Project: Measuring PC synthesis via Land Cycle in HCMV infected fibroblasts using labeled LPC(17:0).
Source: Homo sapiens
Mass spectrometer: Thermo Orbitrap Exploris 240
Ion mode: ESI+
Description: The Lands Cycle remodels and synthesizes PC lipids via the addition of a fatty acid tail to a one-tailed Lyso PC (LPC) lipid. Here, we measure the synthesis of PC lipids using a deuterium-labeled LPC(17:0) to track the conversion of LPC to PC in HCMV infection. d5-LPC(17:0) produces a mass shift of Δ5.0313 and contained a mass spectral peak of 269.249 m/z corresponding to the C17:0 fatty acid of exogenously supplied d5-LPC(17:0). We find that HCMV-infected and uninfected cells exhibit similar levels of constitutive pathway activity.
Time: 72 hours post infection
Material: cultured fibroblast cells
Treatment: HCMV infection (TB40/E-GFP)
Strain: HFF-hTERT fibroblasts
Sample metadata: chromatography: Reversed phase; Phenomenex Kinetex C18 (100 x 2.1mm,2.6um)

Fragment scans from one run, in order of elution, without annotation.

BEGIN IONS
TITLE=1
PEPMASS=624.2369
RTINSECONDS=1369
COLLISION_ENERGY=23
236.243 98
414.199 88
423.227 99
554.533 94
578.133 100
END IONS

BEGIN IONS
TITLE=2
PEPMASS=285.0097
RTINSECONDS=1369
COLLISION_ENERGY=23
54.608 100
66.225 85
71.340 74
128.461 81
184.926 90
211.715 82
END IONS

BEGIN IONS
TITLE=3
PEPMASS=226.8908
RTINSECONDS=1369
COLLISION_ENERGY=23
90.977 100
163.193 70
179.181 65
181.168 73
END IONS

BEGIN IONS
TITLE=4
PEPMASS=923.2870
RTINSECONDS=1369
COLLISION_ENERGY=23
190.195 7
300.054 6
324.984 6
437.101 6
452.190 7
488.173 7
623.845 7
923.285 100
END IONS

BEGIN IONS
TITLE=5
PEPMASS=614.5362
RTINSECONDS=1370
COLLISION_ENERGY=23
90.110 72
119.895 55
337.345 61
357.069 100
END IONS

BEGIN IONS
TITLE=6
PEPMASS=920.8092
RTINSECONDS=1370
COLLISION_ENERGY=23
247.075 71
325.115 100
394.218 93
416.944 97
526.485 86
660.101 86
END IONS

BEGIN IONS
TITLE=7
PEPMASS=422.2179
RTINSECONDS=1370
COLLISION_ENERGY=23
89.061 79
98.887 93
134.063 96
274.760 100
407.091 90
END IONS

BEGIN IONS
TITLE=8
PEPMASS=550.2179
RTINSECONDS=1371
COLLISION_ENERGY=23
59.891 89
88.893 86
294.115 88
323.256 100
328.074 100
463.881 84
END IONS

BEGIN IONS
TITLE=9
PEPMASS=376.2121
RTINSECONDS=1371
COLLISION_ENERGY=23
60.946 100
80.936 93
117.944 91
158.024 94
199.824 99
308.291 100
END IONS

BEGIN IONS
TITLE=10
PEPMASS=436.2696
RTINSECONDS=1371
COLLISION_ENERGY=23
57.919 84
89.986 100
130.126 90
244.033 84
310.872 88
356.083 91
END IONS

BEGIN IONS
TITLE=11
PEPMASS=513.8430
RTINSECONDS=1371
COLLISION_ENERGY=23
80.066 73
124.836 79
157.170 86
299.966 85
396.963 78
511.342 100
END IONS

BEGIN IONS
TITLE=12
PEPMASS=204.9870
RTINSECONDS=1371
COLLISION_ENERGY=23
96.012 18
204.987 100
END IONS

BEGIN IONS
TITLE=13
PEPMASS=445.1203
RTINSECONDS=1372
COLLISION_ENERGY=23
174.208 44
202.066 67
253.160 41
359.029 100
371.879 33
END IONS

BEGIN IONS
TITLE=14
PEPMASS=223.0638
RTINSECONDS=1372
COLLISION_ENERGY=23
68.935 20
111.033 24
165.953 20
223.064 100
END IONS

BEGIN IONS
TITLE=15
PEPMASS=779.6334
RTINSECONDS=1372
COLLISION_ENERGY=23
106.773 22
121.308 23
127.545 23
129.839 25
138.660 20
147.482 18
184.073 100
201.070 21
395.598 21
END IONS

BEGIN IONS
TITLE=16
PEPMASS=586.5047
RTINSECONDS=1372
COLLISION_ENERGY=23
87.112 78
160.846 74
244.297 69
269.326 100
293.245 84
569.431 94
END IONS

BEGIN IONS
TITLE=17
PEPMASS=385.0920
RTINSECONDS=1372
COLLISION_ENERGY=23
161.120 13
178.848 12
353.959 11
385.092 100
END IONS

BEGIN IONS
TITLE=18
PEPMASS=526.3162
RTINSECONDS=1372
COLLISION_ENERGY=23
111.113 85
124.933 81
217.023 84
240.885 97
275.155 100
END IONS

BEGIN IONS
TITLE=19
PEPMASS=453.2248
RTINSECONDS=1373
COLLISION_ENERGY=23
59.895 32
211.882 36
453.226 100
END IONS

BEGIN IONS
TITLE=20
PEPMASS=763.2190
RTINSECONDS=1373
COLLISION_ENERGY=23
110.949 64
168.039 61
180.983 57
184.073 88
376.174 55
378.048 74
454.265 69
571.302 69
577.519 100
END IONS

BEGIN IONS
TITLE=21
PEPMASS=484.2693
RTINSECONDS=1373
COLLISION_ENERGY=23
51.895 67
54.837 59
63.330 72
74.369 60
177.459 74
343.915 59
484.275 100
END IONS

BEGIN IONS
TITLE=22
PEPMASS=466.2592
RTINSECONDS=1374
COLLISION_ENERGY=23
62.960 91
72.102 100
113.849 91
212.151 100
325.361 88
362.191 81
END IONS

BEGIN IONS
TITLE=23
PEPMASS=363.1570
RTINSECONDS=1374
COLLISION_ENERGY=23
56.974 17
88.995 17
111.969 17
179.064 16
231.957 16
248.976 17
294.879 24
324.166 16
346.725 19
363.156 100
END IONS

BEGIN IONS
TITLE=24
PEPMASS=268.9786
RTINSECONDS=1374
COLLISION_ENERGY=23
56.062 85
56.979 94
102.077 90
103.001 98
183.010 95
205.113 90
210.097 100
END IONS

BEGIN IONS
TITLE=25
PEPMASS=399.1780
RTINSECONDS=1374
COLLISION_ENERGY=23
90.094 2
197.798 2
234.820 2
399.178 100
END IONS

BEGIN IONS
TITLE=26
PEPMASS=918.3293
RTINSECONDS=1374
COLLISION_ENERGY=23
325.114 100
383.141 31
652.279 34
708.745 36
717.783 37
740.402 32
751.444 34
END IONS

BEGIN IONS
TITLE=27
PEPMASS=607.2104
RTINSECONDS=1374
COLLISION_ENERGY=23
72.618 89
155.682 87
155.690 99
191.495 90
447.071 99
495.200 100
END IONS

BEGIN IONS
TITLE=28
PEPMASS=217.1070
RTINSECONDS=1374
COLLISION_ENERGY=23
67.892 20
148.876 20
155.071 24
217.106 100
END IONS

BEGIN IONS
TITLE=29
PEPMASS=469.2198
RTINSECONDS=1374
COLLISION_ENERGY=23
74.955 22
230.241 25
271.711 24
276.701 25
350.404 21
353.910 22
417.909 23
469.221 100
END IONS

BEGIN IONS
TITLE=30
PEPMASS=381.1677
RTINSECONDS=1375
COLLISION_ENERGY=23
95.005 6
136.991 5
146.952 6
207.187 6
225.996 5
244.827 6
381.167 100
END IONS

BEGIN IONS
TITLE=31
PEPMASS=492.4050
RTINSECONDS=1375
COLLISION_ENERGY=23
302.985 100
307.715 91
445.791 95
459.676 83
END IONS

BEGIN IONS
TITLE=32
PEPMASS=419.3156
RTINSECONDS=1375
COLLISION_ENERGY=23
78.041 97
92.069 98
226.849 97
290.072 95
346.332 100
END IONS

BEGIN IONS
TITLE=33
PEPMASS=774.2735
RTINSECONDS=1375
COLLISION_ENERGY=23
184.074 100
END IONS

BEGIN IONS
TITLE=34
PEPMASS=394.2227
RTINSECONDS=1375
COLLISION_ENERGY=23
57.021 88
61.892 92
70.974 87
92.889 81
118.043 95
155.062 80
182.038 82
182.875 96
219.038 84
367.736 100
END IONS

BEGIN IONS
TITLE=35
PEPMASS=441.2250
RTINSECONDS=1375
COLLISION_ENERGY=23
244.006 3
290.062 3
441.225 100
END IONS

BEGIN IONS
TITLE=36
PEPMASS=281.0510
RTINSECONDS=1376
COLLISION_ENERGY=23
57.725 68
58.823 63
60.821 80
88.570 62
90.657 83
94.023 63
104.173 68
105.457 71
120.738 78
128.867 73
147.428 72
243.352 79
281.052 100
END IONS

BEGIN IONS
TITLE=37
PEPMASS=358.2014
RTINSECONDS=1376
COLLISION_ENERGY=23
62.001 90
73.904 95
86.913 88
93.051 89
133.062 89
178.096 100
213.938 97
247.129 98
312.962 94
END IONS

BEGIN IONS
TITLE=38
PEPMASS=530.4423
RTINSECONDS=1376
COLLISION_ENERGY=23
59.305 75
68.898 91
82.479 77
83.737 72
103.451 84
107.394 77
141.500 78
144.078 80
144.764 100
169.451 80
260.849 85
END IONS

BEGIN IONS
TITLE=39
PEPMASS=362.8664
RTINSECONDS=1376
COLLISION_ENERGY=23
60.075 52
88.978 57
233.054 66
237.039 47
294.879 100
END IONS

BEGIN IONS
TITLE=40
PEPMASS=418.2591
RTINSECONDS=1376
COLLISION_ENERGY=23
57.362 84
60.792 80
159.938 91
163.699 100
213.700 91
265.331 79
END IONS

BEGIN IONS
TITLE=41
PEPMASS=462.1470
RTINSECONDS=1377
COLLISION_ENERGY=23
63.079 86
69.017 80
71.811 85
80.608 87
82.776 85
109.742 100
195.882 88
END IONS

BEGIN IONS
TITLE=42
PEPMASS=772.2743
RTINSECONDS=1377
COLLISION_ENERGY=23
86.064 49
107.967 59
120.071 44
155.829 48
184.074 100
225.908 57
295.104 76
411.329 47
END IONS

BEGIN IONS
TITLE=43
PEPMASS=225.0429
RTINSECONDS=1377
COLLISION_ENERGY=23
146.927 26
154.141 27
225.043 100
END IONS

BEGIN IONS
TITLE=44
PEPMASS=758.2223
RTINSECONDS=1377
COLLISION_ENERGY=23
88.978 4
149.045 11
167.055 11
184.074 8
217.140 4
221.085 16
225.043 10
239.095 22
281.050 31
295.103 6
299.062 100
341.018 9
355.070 43
359.029 27
366.934 4
415.036 37
429.088 65
503.107 54
597.021 4
758.221 8
END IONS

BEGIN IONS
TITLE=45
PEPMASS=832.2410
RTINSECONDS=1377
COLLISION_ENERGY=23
98.907 5
221.084 8
239.095 17
281.052 10
299.062 26
355.043 4
355.070 100
373.081 6
398.812 6
415.038 11
429.087 15
700.428 6
END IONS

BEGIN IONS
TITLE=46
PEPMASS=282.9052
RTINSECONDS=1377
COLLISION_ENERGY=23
60.083 87
84.897 98
150.034 99
185.238 78
198.051 80
200.255 79
267.291 100
END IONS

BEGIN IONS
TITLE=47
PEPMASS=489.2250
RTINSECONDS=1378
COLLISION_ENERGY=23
57.444 7
140.862 7
489.224 100
END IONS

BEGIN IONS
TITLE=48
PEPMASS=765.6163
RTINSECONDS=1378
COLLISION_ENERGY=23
117.568 8
151.440 8
184.073 100
241.448 9
765.621 22
END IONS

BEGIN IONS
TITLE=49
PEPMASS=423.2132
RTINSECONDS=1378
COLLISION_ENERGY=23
56.031 8
64.005 9
75.046 9
77.091 9
93.905 8
130.972 7
141.113 8
147.981 8
208.896 8
220.077 10
227.826 9
315.836 9
341.834 8
417.217 10
423.214 100
END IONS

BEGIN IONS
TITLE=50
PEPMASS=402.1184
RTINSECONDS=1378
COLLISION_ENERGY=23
58.080 99
194.107 100
241.909 89
269.232 87
END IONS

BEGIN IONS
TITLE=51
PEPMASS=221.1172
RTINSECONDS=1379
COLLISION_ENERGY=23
90.977 32
135.034 6
164.149 7
221.117 100
END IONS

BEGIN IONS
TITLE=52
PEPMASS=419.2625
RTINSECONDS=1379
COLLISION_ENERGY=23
51.597 89
61.357 90
88.978 96
105.015 83
129.757 81
337.461 100
END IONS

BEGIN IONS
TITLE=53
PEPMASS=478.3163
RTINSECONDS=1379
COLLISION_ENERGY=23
97.923 80
269.067 100
286.933 78
298.785 88
355.110 98
445.996 82
END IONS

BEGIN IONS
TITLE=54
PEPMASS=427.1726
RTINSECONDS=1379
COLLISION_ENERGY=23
64.904 12
88.076 12
359.029 13
424.934 13
427.173 100
END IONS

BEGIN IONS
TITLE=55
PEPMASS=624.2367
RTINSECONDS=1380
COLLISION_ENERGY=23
70.009 99
177.989 99
179.899 91
185.015 97
295.105 100
END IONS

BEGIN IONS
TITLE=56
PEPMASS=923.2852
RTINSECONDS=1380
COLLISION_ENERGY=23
180.180 8
415.167 9
491.367 9
635.057 9
923.284 100
END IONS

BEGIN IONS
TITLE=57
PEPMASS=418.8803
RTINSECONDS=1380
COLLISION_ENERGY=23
51.318 85
51.455 86
53.200 83
58.631 78
65.191 84
73.836 82
83.829 77
125.647 87
174.998 87
186.955 100
205.257 96
END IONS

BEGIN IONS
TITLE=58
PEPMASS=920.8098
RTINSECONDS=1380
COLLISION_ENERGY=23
262.927 84
328.802 89
346.722 87
499.939 99
758.870 82
809.998 83
834.511 100
END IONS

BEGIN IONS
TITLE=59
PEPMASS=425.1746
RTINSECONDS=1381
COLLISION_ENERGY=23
53.916 24
312.075 24
398.715 25
425.172 100
END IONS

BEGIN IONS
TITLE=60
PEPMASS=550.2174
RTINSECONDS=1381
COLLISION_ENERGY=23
66.033 100
67.963 88
126.951 85
129.091 90
131.977 93
146.881 89
END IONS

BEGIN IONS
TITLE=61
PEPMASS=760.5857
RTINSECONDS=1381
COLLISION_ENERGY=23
80.948 28
184.073 84
221.085 22
239.095 22
281.051 32
283.049 24
299.062 100
300.063 54
301.059 60
355.071 31
356.071 23
357.069 18
359.030 18
361.026 26
415.035 21
416.038 27
417.035 38
429.090 37
430.090 41
431.089 38
503.107 32
505.106 68
END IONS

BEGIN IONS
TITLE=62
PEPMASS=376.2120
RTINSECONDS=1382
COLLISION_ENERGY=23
72.916 66
86.120 55
100.930 70
106.007 62
216.165 68
251.226 71
275.731 60
289.952 62
376.210 100
END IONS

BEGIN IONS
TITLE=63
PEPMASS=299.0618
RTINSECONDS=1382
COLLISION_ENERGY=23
71.914 85
76.941 66
225.128 82
299.062 100
END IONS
